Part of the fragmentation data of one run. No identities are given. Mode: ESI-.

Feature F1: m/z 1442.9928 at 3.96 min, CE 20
[
722.5060 179
721.4998 999
719.5466 35
719.4924 44
718.5395 36
255.2329 33
]

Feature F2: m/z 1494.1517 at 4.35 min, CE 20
[
1494.1508 211
747.5723 374
746.5720 999
]

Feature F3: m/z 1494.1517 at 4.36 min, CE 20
[
1494.1423 202
747.5717 266
746.5715 999
]

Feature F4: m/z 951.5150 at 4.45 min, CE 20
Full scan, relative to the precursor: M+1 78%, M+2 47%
[
951.5145 999
909.5126 12
907.5044 47
906.5081 70
905.5026 87
629.2147 13
628.2187 49
627.2056 102
626.2092 95
595.1760 15
557.1877 73
556.1915 177
555.1890 397
554.1794 148
553.1786 37
551.1919 18
550.1790 13
542.1723 32
541.1691 107
540.1651 193
497.1832 14
]

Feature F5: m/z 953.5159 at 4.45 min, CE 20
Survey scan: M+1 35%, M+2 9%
[
953.5194 999
951.5164 406
909.5079 18
908.5399 25
908.4975 32
907.5173 119
906.5177 124
905.5135 32
629.2101 53
628.2100 104
627.2061 105
626.2028 63
596.1890 25
568.1859 17
558.1955 52
557.1911 210
556.1915 333
555.1860 381
554.1804 152
553.2093 18
553.1743 43
552.1873 26
551.1948 17
543.1644 19
542.1656 66
541.1678 159
540.1699 165
482.1636 22
]

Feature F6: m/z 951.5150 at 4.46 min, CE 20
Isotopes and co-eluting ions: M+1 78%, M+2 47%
[
951.5147 999
908.5267 15
907.5165 51
906.5160 62
905.5082 95
629.2141 12
628.2128 49
627.2086 87
626.2028 92
557.1921 73
556.1916 193
555.1892 386
554.1822 139
553.1789 29
551.1974 17
550.1868 19
542.1685 31
541.1696 80
540.1687 179
497.1837 23
495.1670 13
482.1594 14
]

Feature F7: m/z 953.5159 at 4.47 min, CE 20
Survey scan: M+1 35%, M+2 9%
[
953.5170 999
951.5147 515
909.5175 19
908.5203 40
907.5179 73
906.5135 100
905.5114 41
630.2190 16
629.2119 43
628.2111 78
627.2079 82
626.2053 63
596.1898 17
558.1917 49
557.1889 166
556.1911 295
555.1893 331
554.1823 111
553.1822 35
552.1928 21
551.1907 28
543.1726 18
542.1681 77
541.1681 134
540.1648 132
497.1762 15
]

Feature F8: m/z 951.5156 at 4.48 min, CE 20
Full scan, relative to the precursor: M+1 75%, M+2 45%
[
951.5158 999
908.5229 18
907.5167 54
906.5143 74
905.5101 97
629.2166 16
628.2117 54
627.2074 82
626.2043 82
557.1932 67
556.1921 196
555.1896 388
554.1806 130
553.1781 31
552.2001 12
551.1959 20
542.1721 37
541.1701 83
540.1674 181
497.1815 17
]

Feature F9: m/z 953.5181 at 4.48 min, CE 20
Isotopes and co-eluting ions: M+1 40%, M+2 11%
[
953.5176 999
951.5145 543
909.5292 24
908.5175 44
907.5123 99
906.5074 134
905.5111 46
630.2184 17
629.2175 55
628.2113 115
627.2073 119
626.2045 78
569.1971 18
558.1951 52
557.1937 217
556.1915 402
555.1888 407
554.1824 143
553.1803 44
552.1952 26
551.1973 36
550.1870 16
543.1685 27
542.1693 105
541.1709 169
540.1672 183
497.1786 16
483.1523 16
]

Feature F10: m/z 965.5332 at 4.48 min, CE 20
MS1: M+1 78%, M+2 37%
[
965.5295 999
921.5259 13
907.5028 53
906.5139 60
905.5295 117
628.2327 22
628.2014 21
627.2135 39
626.2029 67
583.2076 15
569.1913 16
567.3170 31
567.1863 16
557.1979 25
557.1611 14
556.1945 136
555.1866 312
554.1788 180
553.1787 33
550.1891 20
541.1854 35
541.0979 13
540.1717 222
523.1776 16
497.1780 26
483.4540 40
482.1972 13
482.1595 36
]

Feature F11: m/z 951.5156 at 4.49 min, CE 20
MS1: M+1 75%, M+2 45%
[
951.5153 999
908.5291 11
907.5155 55
906.5152 66
905.5109 96
629.2224 15
628.2167 52
627.2072 80
626.2034 81
596.1873 12
557.1905 66
556.1921 166
555.1893 365
554.1819 122
553.1747 37
551.1943 18
550.1915 14
542.1688 30
541.1678 75
540.1675 170
497.1830 14
]

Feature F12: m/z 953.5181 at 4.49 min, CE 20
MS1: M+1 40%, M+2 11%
[
953.5177 999
951.5164 524
909.5212 18
908.5231 51
907.5176 98
906.5143 128
905.5101 42
630.2254 19
629.2141 50
628.2112 102
627.2082 112
626.2020 79
596.1948 16
558.1962 52
557.1913 209
556.1913 391
555.1889 413
554.1831 162
553.1790 46
552.1965 26
551.1935 24
550.1855 17
543.1711 22
542.1689 105
541.1702 163
540.1666 169
498.1860 17
497.1824 17
]

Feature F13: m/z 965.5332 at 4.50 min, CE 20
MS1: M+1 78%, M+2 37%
[
965.5305 999
907.5338 17
907.4838 18
906.5100 50
905.5078 65
628.1981 16
627.2167 93
626.2068 150
595.2112 44
595.1791 16
570.2176 16
569.2175 18
568.3202 12
568.2023 33
557.1835 68
556.1967 197
555.1913 307
554.1878 92
554.1354 15
553.1777 28
551.1991 40
541.1703 68
540.1639 123
523.1760 20
498.1725 25
497.1758 35
496.1809 12
418.9960 37
]

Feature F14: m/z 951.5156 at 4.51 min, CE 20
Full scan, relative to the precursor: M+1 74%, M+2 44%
[
951.5156 999
908.5236 13
907.5156 47
906.5096 78
905.5089 103
629.2186 15
628.2115 54
627.2099 90
626.2043 86
557.1928 75
556.1926 180
555.1895 395
554.1827 129
553.1787 32
552.1990 12
551.1918 20
550.1850 17
542.1658 36
541.1690 79
540.1672 156
497.1873 18
]

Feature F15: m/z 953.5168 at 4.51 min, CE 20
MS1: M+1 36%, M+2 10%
[
953.5180 999
951.5159 548
909.5157 26
908.5212 65
907.5128 98
906.5133 130
905.5071 42
630.2164 24
629.2162 56
628.2095 115
627.2082 121
626.2034 69
569.1978 19
568.1852 20
558.1951 53
557.1918 202
556.1908 406
555.1890 414
554.1823 147
553.1880 39
552.1954 25
551.1916 25
543.1703 20
542.1714 107
541.1707 157
540.1645 178
498.1966 19
497.1842 19
]

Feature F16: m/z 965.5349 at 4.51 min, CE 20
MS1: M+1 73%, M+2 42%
[
965.5339 999
907.5242 23
906.5199 30
905.5237 44
628.7192 20
628.2167 21
627.2184 68
626.2512 18
626.1925 39
616.1761 16
595.1845 11
569.1924 16
557.2208 19
557.1907 26
556.1972 150
555.1901 330
554.2368 11
554.1932 57
553.1675 49
551.1894 11
542.1649 19
541.1792 55
540.1636 102
523.1702 11
498.1878 23
495.1731 11
483.1547 15
482.1663 19
]

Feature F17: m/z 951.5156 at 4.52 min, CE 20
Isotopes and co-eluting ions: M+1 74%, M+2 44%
[
951.5148 999
908.5195 11
907.5173 47
906.5105 63
905.5118 90
629.2145 19
628.2143 48
627.2103 91
626.2032 77
568.1929 11
557.1918 60
556.1931 173
555.1896 366
554.1827 122
553.1780 29
551.1905 18
550.1900 13
542.1664 32
541.1689 77
540.1679 152
497.1823 14
496.1723 13
]

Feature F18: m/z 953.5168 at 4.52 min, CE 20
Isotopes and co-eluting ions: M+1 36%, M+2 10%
[
953.5181 999
951.5173 517
909.5186 20
908.5170 40
907.5087 87
906.5110 125
905.5132 47
629.2113 44
628.2137 98
627.2094 117
626.2034 78
596.1902 16
569.2031 17
558.1896 55
557.1920 225
556.1929 355
555.1875 446
554.1848 129
553.1856 42
552.1879 26
551.1885 31
543.1693 27
542.1672 109
541.1705 157
540.1644 162
]

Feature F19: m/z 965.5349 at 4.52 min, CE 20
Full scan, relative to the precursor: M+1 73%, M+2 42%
[
965.5278 999
906.5037 21
905.4987 81
859.4974 15
629.2227 16
628.2147 24
627.2123 51
626.2194 37
610.1855 16
609.2191 20
601.1686 10
597.1775 13
570.1498 22
568.1964 18
557.1990 38
557.1679 23
556.1926 86
555.1866 301
554.1770 150
553.1744 18
542.1711 24
541.1743 76
540.1591 123
523.1807 14
498.1816 27
496.1703 11
478.2014 20
]

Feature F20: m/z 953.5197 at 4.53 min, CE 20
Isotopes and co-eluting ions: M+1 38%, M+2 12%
[
953.5186 999
951.5163 509
908.5241 49
907.5151 93
906.5160 120
905.5078 45
630.2178 18
629.2049 47
628.2110 102
627.2081 114
626.2036 71
558.1890 61
557.1899 207
556.1929 366
555.1891 391
554.1836 140
553.1796 40
552.1985 22
551.1962 24
543.1637 23
542.1663 90
541.1711 161
540.1697 153
481.1552 16
]

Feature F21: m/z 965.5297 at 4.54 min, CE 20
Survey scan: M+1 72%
[
965.5331 999
907.5044 29
906.5308 39
905.5142 118
890.5079 18
648.5208 19
628.2358 82
627.2208 40
626.2143 64
595.2003 17
569.1675 26
557.1863 16
556.1923 141
555.2783 50
555.1843 428
554.1965 67
554.1686 55
551.2044 22
541.1778 22
541.1512 28
540.1696 116
522.1973 25
511.1721 15
509.1834 31
497.1814 27
482.1631 15
413.1509 17
150.8872 47
]

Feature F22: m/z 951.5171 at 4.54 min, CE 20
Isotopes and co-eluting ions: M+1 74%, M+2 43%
[
951.5160 999
907.5127 47
906.5116 60
905.5101 89
629.2147 17
628.2143 45
627.2103 85
626.2041 95
568.1868 13
557.1939 54
556.1927 168
555.1891 381
554.1837 123
553.1816 29
551.1928 18
542.1613 35
541.1698 84
540.1685 155
497.1788 13
]

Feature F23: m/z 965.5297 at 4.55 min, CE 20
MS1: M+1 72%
[
965.5247 999
906.5063 79
905.4971 56
644.2145 25
628.1970 16
627.2181 54
626.1782 18
608.6729 16
568.2026 16
557.2403 19
557.1808 17
556.2457 16
556.1905 70
555.1923 382
554.1788 84
553.1757 31
542.1471 16
541.1793 27
541.1500 17
540.1697 119
539.1599 17
500.7174 16
495.1506 29
484.1768 21
482.2072 34
482.1716 51
361.1153 19
206.9433 19
]

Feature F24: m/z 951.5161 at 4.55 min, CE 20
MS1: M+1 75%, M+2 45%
[
951.5197 999
907.5172 51
906.5163 79
905.5130 92
629.2209 19
628.2193 53
627.2144 97
626.2052 76
568.1936 13
557.1916 57
556.1954 178
555.1921 389
554.1844 122
553.1785 25
542.1689 29
541.1737 65
540.1700 176
]

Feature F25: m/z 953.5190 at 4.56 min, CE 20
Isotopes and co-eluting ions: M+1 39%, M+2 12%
[
953.5200 999
951.5217 549
909.5071 19
908.5414 59
907.5239 76
906.5086 115
905.5203 73
630.2243 19
629.2161 32
628.2104 96
627.2078 118
626.2071 52
597.1950 18
558.1940 28
557.1951 184
556.1934 330
555.1907 410
554.1830 129
553.1697 32
543.1637 23
542.1644 80
541.1712 161
540.1685 158
497.1875 20
496.1620 17
482.1626 23
]

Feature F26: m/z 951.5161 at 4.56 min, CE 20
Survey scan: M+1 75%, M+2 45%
[
951.5194 999
907.5125 40
906.5164 65
905.5099 78
629.2188 28
628.2133 38
627.2117 73
626.2003 80
568.1972 14
557.1907 49
556.1932 173
555.1885 345
554.1824 134
553.1815 20
551.1972 16
542.1755 26
541.1725 62
540.1674 154
523.1841 12
]

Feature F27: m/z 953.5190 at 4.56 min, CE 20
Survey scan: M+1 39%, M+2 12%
[
953.5182 999
951.5162 545
908.5137 38
907.5086 78
906.5167 139
905.5135 39
629.2126 43
628.2090 84
627.2104 129
626.2034 50
568.1929 27
558.1896 55
557.1885 195
556.1927 372
555.1894 392
554.1895 137
553.1874 42
543.1754 31
542.1692 96
541.1719 152
540.1675 182
497.1864 27
]

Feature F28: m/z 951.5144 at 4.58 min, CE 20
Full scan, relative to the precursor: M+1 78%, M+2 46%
[
951.5141 999
907.5164 40
906.5042 74
905.5132 75
628.2230 40
627.2048 103
626.2021 94
626.1664 27
596.1933 19
568.2006 17
558.9012 16
557.2215 34
557.1846 44
556.1923 188
555.1871 456
554.1853 125
553.1889 17
553.1532 14
551.2004 24
542.1660 47
541.1692 89
540.3235 15
540.2595 15
540.1704 158
497.1819 20
]

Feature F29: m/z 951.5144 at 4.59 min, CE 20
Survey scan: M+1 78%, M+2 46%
[
951.5130 999
908.5109 15
907.8220 14
907.5106 44
906.6718 29
906.5040 87
905.5013 82
629.2358 19
628.2202 29
628.1903 39
627.2055 87
626.2004 35
613.1891 17
603.5492 20
596.1877 15
570.2318 13
568.1897 14
557.1916 47
556.1913 145
555.1849 273
554.1808 75
553.1721 26
552.1987 25
551.1960 37
542.1816 33
542.1416 17
541.1783 53
540.1609 154
]

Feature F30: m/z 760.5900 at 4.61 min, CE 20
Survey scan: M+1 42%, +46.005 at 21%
[
760.5941 999
673.4658 41
391.2225 28
277.2284 55
110.9853 539
]

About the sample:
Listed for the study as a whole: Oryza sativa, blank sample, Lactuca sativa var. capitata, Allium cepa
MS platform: Waters Xevo G2 Q-Tof
This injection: organism: Corchorus olitorius; tissue: leaf, stem; growth med: soil (promix and vermiculite)
Dataset: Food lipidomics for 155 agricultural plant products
